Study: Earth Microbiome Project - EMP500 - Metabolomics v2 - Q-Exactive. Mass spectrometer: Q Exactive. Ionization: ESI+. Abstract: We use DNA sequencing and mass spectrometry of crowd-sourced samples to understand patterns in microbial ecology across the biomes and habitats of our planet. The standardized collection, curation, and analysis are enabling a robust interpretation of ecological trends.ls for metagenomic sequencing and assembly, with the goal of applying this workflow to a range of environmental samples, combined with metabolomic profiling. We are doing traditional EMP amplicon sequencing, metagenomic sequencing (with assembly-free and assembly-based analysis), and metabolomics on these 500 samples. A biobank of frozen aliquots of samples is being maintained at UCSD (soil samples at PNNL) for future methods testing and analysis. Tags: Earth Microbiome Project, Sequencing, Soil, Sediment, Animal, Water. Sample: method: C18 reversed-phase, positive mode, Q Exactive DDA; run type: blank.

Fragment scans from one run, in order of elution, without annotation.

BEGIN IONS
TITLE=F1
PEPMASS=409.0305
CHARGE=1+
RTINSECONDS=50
86.096 100
409.029 28
58.065 21
103.015 4
END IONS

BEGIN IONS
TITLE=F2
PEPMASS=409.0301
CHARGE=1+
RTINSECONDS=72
86.096 100
58.065 30
409.030 29
END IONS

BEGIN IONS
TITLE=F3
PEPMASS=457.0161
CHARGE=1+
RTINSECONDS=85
86.096 100
58.065 21
457.017 16
54.070 6
405.203 5
END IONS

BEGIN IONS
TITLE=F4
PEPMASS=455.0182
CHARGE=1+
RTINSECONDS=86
86.096 100
58.065 33
455.019 13
438.950 5
262.224 4
END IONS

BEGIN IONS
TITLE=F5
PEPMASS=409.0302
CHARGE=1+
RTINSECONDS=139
86.096 100
58.066 29
409.030 26
END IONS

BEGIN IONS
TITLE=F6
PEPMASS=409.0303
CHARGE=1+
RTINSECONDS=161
86.096 100
409.029 27
58.066 26
END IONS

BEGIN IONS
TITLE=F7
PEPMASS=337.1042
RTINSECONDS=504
64.978 100
337.104 42
200.952 19
72.081 12
306.335 5
225.051 4
289.108 4
232.165 4
END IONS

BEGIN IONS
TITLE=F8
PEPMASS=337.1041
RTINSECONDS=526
64.978 100
337.104 37
200.952 16
END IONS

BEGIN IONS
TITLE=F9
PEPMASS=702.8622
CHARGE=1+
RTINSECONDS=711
226.951 100
90.977 51
158.964 49
362.927 13
294.939 4
END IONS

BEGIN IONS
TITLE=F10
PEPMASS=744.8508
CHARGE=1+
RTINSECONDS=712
200.952 100
64.978 56
336.927 22
90.976 5
226.952 5
158.963 4
END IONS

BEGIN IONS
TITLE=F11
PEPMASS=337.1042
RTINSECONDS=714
64.978 100
200.952 14
337.104 11
END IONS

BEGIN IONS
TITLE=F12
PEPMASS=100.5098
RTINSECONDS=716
59.931 100
89.002 43
98.007 24
57.935 17
59.061 15
72.937 11
93.956 10
90.948 8
75.946 8
58.943 5
END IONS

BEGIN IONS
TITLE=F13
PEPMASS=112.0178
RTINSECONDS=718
89.002 100
70.942 81
88.952 52
98.007 41
106.963 14
88.004 6
END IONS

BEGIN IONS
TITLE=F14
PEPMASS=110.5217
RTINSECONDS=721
87.004 100
88.004 21
77.999 21
97.009 6
90.948 5
72.937 5
96.009 4
END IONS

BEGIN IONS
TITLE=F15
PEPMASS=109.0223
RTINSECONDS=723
67.935 100
86.006 67
77.001 8
95.012 6
85.945 5
END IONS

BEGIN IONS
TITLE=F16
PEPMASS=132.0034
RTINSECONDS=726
72.937 100
90.948 78
113.964 75
88.004 43
122.019 40
108.958 23
97.009 23
99.003 19
90.903 19
89.002 18
62.929 15
121.966 12
115.964 8
98.007 8
73.029 4
END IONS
